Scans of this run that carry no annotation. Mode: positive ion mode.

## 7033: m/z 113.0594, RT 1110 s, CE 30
<mz>70.6111 97.4246</mz>
<rel>100 76</rel>

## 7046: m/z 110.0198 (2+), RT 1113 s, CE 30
<mz>52.3344 68.5398 70.0930 77.6094 92.6695 102.2060 106.4341 185.7321</mz>
<rel>56 49 100 54 62 46 57 75</rel>

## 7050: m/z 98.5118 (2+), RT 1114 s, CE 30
<mz>57.9353 72.9375 79.0544 81.0702 87.0039 88.0042 97.0096 98.5119 113.9635 131.9740</mz>
<rel>30 42 33 100 47 22 15 14 37 19</rel>

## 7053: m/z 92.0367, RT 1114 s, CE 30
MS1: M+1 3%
<mz>52.0187 59.9309 89.0021</mz>
<rel>30 32 100</rel>

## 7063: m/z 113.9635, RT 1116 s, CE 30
<mz>56.1736 70.1899 88.5929 89.6479 90.8516</mz>
<rel>74 100 78 82 81</rel>

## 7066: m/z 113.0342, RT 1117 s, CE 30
<mz>52.1387 52.8807 54.9120 65.8086 72.5300 76.7271 103.9242</mz>
<rel>97 97 83 87 87 90 100</rel>

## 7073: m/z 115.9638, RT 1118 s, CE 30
<mz>50.7112 64.4720 70.6117 97.4259</mz>
<rel>86 80 80 100</rel>

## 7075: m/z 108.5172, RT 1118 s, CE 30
<mz>97.4256</mz>
<rel>100</rel>

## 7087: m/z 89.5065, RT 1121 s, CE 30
<mz>55.9351 71.9298 72.0812 72.9376 74.9978 77.9991 87.0041 88.0043</mz>
<rel>6 2 5 27 4 7 100 7</rel>

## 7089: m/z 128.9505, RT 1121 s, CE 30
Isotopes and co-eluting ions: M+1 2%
<mz>50.3807 69.3912 85.3803 97.4230 98.4887 102.9897 106.6804</mz>
<rel>47 100 50 75 45 45 50</rel>

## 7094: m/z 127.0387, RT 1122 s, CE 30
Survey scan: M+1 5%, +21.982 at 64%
<mz>52.3147 54.5868 55.0609 56.1444 57.8864 59.1772 62.0256 83.7103 119.5072</mz>
<rel>88 90 89 83 84 85 87 100 88</rel>

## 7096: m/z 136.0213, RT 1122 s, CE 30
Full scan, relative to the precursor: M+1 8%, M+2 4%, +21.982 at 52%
<mz>59.9081 97.4241 106.1672 114.0728 136.0213</mz>
<rel>32 31 35 30 100</rel>

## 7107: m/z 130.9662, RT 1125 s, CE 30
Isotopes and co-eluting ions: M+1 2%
<mz>53.3286 69.9995 70.6890 97.4251 120.5420</mz>
<rel>49 100 54 73 56</rel>

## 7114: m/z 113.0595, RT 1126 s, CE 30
<mz>51.3231 72.0609 79.5247 80.2283 82.7664 102.9567</mz>
<rel>81 100 85 84 77 80</rel>

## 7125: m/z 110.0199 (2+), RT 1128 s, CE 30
<mz>51.9015 58.8992 61.6795 89.0296 119.0033 153.0309 163.4116 188.7080 204.8196</mz>
<rel>82 78 81 85 92 87 100 80 82</rel>

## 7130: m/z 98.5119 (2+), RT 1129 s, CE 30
<mz>55.0549 57.9355 70.0657 72.9377 79.0546 81.0702 87.0042 90.9480 113.9639 131.9744</mz>
<rel>13 25 15 28 28 100 28 14 31 20</rel>

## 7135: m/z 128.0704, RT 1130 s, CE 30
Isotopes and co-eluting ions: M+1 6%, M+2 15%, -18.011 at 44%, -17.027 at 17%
<mz>57.8781 70.6119 116.9928</mz>
<rel>76 100 92</rel>

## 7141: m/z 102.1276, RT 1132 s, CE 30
<mz>70.2994 82.3983 82.5922</mz>
<rel>96 100 100</rel>

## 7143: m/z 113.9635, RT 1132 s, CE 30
<mz>51.2610 54.3636 60.6934 63.0294 70.1883 78.6225 95.5652</mz>
<rel>67 68 73 65 100 63 65</rel>

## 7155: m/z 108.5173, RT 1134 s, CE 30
<mz>69.3171 103.5101</mz>
<rel>100 98</rel>

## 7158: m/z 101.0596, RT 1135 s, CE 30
<mz>55.4306 60.5575 67.5233 68.6901 81.6121 93.7844</mz>
<rel>94 95 88 100 99 91</rel>

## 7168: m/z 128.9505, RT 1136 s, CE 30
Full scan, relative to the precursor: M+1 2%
<mz>50.5910 69.1382 71.0640 84.7521 87.3102 108.2495</mz>
<rel>82 88 100 83 87 81</rel>

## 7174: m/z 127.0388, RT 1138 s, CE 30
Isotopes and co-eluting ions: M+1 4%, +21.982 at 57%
<mz>50.2530 51.6327 61.0032 70.7685 79.3855 80.8933 97.3446 103.7816 109.3555 111.3991</mz>
<rel>77 69 72 93 100 73 73 75 74 72</rel>

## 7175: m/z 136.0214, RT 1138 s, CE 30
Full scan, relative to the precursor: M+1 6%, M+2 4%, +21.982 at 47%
<mz>57.6710 59.2738 62.7200 71.2729 136.0213</mz>
<rel>39 45 40 44 100</rel>

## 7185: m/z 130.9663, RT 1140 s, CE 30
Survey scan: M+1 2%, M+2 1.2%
<mz>69.9996 76.9610 78.8174 126.1895</mz>
<rel>100 61 74 66</rel>

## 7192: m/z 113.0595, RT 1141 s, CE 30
<mz>51.1730 65.6152 78.2639 86.1382</mz>
<rel>92 100 84 88</rel>

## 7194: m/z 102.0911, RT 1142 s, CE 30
<mz>54.8284</mz>
<rel>100</rel>

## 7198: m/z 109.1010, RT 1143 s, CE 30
<mz>57.4139 57.8688 60.3593 64.4825 68.0239 68.6824 79.2363 85.9988 97.1662 97.4252</mz>
<rel>30 38 32 33 30 100 29 33 32 89</rel>

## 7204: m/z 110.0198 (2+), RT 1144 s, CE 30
<mz>53.7504 57.4526 64.7648 92.0078</mz>
<rel>100 98 96 100</rel>

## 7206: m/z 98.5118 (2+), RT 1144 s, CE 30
<mz>55.0549 57.9355 70.0658 72.9378 79.0545 81.0701 87.0041 97.0097 113.9637 131.9742</mz>
<rel>15 26 22 33 31 100 28 17 24 23</rel>

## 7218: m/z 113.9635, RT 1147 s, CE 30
<mz>76.4668 83.0897 88.8377 94.2914</mz>
<rel>100 96 85 83</rel>

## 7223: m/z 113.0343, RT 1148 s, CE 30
<mz>51.4731 70.6098 80.2060</mz>
<rel>100 87 86</rel>

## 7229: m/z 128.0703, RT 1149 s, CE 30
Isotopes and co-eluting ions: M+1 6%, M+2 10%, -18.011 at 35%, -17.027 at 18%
<mz>55.4782 106.5372 112.6624</mz>
<rel>90 91 100</rel>

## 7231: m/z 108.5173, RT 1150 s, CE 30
<mz>63.5697 72.6290 72.8557 76.3061 82.7719 84.5331 86.5013</mz>
<rel>81 100 71 86 80 96 82</rel>

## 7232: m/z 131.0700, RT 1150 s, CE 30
<mz>58.0866 60.5376 66.3439 83.9160</mz>
<rel>92 98 93 100</rel>

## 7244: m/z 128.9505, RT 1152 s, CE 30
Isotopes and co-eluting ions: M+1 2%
<mz>52.0783 54.7759 71.0630 76.6230</mz>
<rel>77 67 100 77</rel>

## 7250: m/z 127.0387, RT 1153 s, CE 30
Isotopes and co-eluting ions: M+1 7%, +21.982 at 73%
<mz>50.7284 70.7688 77.9061 114.3660</mz>
<rel>62 100 58 56</rel>

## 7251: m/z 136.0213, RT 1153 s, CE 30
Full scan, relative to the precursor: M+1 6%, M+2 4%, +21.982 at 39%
<mz>64.2718 78.5294 97.4241 101.7529 122.8316 136.0215</mz>
<rel>38 39 51 41 32 100</rel>

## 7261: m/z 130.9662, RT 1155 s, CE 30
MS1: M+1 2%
<mz>67.1271 69.5346 70.9723 71.9233 88.5871 97.2763 106.1705</mz>
<rel>81 85 95 87 82 82 100</rel>

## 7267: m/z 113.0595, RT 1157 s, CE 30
<mz>69.9371 104.7238 108.8235</mz>
<rel>100 54 52</rel>

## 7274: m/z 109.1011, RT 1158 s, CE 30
<mz>55.5973 68.6829 97.4219 97.4271 100.8891</mz>
<rel>19 100 25 38 22</rel>

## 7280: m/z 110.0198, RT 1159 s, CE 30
<mz>56.4264 58.9011 60.7999 68.0238 94.7042 100.4741</mz>
<rel>83 93 88 98 84 100</rel>

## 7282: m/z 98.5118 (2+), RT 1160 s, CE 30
<mz>55.0548 57.9354 70.0657 71.0496 72.9376 79.0545 81.0701 87.0041 113.9638 131.9744</mz>
<rel>14 18 17 15 18 28 100 35 23 17</rel>

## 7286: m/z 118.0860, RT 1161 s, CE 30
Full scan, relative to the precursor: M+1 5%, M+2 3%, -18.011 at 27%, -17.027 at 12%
<mz>56.3757 60.6540 64.6916 111.1889</mz>
<rel>89 83 80 100</rel>

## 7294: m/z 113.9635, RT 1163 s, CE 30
<mz>50.2170 55.8343 79.9626 80.2120</mz>
<rel>59 63 79 100</rel>

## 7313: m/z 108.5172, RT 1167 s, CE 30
<mz>71.4897</mz>
<rel>100</rel>

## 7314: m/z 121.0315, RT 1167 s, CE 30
<mz>56.1268 57.4551 61.3976 68.2481 68.2521 97.4222 97.4275 106.8476 117.6232</mz>
<rel>36 34 33 89 100 66 62 35 34</rel>

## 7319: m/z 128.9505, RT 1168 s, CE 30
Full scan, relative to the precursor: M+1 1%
<mz>65.7346 69.5714 79.1383 88.2844 94.3653 97.4275 99.2159 114.8430</mz>
<rel>44 100 45 43 41 56 43 46</rel>

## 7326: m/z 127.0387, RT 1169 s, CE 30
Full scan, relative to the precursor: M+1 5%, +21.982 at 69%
<mz>56.1208 85.8787 108.4314 111.1473 121.1815 121.1902</mz>
<rel>90 99 100 95 98 100</rel>

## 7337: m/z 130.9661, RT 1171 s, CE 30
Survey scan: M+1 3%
<mz>53.2677 101.3951</mz>
<rel>100 88</rel>

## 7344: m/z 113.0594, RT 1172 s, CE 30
<mz>68.0931 68.1736 69.9391 96.9214 97.3092 97.4266</mz>
<rel>62 66 100 67 69 66</rel>

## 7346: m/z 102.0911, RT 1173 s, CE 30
<mz>61.0254 78.0980 85.4147</mz>
<rel>83 80 100</rel>

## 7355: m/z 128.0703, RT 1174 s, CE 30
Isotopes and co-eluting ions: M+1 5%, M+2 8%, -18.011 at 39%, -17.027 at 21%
<mz>68.0575 70.6092 75.9534 84.1038 117.4497</mz>
<rel>87 100 95 90 100</rel>

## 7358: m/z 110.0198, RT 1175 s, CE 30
<mz>54.2539 63.4569 97.4231 98.4732</mz>
<rel>100 90 98 95</rel>

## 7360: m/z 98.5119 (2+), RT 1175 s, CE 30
<mz>57.9354 69.7814 70.0658 72.9376 79.0546 81.0702 87.0040 88.0042 113.9639 131.9738</mz>
<rel>18 11 12 19 32 100 22 10 27 22</rel>

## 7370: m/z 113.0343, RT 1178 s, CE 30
<mz>70.6107 88.8911 99.7044 104.8938</mz>
<rel>86 96 90 100</rel>

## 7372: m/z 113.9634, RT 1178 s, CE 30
<mz>52.9541 58.0191 58.0440 71.9827 74.1016 85.0273 88.1233 91.8600 109.8961 111.8858</mz>
<rel>85 74 100 75 79 81 76 75 83 91</rel>

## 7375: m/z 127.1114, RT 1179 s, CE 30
<mz>69.6595 69.8282 101.1013 101.3888</mz>
<rel>77 91 100 76</rel>

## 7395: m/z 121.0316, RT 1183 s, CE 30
<mz>54.1442 62.3062 71.3314</mz>
<rel>98 94 100</rel>

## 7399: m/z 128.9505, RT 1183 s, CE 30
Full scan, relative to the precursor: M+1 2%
<mz>60.7250 69.5711 92.8175 94.6787 97.4243 98.3664 99.0672 107.6265</mz>
<rel>66 79 65 67 100 61 59 68</rel>

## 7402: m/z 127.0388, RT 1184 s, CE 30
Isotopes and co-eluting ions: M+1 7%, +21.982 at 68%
<mz>54.4699 70.9254 97.4249 106.2222</mz>
<rel>64 100 60 73</rel>

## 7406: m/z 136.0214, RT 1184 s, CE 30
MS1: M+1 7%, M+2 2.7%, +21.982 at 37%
<mz>69.3196 70.7654 75.7885 80.9119 101.4901 136.0215</mz>
<rel>55 45 42 41 42 100</rel>

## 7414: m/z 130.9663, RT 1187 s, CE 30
<mz>53.6924 59.2543 77.4326 81.9694 100.4838 126.6740</mz>
<rel>81 91 88 79 100 88</rel>

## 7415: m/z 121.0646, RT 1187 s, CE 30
<mz>59.1539 70.2320 73.0205 97.4268 108.9528 113.7859</mz>
<rel>69 95 76 100 65 83</rel>

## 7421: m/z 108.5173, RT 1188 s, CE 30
<mz>59.7423 70.6065 85.1309 88.1246</mz>
<rel>75 100 77 98</rel>

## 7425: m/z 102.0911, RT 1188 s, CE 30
<mz>87.7850</mz>
<rel>100</rel>

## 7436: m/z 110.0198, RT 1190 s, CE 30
<mz>51.7507 54.4609 58.6661 59.4120 60.8282 67.0834 76.7175 97.4272</mz>
<rel>67 78 87 75 82 73 81 100</rel>

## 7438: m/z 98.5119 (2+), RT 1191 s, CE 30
<mz>57.9354 70.0658 72.9377 79.0546 81.0702 87.0042 88.0042 113.9636 115.9643 131.9744</mz>
<rel>15 14 24 25 100 36 10 21 12 18</rel>

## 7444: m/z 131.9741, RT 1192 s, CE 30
<mz>52.5887 72.9378</mz>
<rel>85 100</rel>

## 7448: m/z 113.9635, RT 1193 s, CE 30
<mz>60.0267 63.1291 70.0161 77.8667 79.4241 89.6825 98.5497</mz>
<rel>48 53 100 56 49 49 58</rel>

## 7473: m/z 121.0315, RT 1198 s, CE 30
<mz>51.9663 57.0498 70.0863 71.9823 86.9332 110.8466</mz>
<rel>91 100 90 83 83 86</rel>

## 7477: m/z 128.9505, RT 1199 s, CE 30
<mz>67.9309 69.5679 69.5710 97.4259</mz>
<rel>57 96 100 72</rel>

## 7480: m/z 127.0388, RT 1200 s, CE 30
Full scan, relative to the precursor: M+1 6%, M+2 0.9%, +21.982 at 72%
<mz>52.0454 62.1966 69.3375 76.4481 83.4688 110.7926 119.6324</mz>
<rel>91 90 80 89 100 84 86</rel>

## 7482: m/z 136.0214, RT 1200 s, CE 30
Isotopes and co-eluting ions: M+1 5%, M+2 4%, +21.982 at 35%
<mz>50.4085 63.8809 67.4945 70.3436 97.4252 136.0216</mz>
<rel>35 33 38 61 47 100</rel>

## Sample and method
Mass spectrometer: Thermo Scientific Q Exactive Plus
MassIVE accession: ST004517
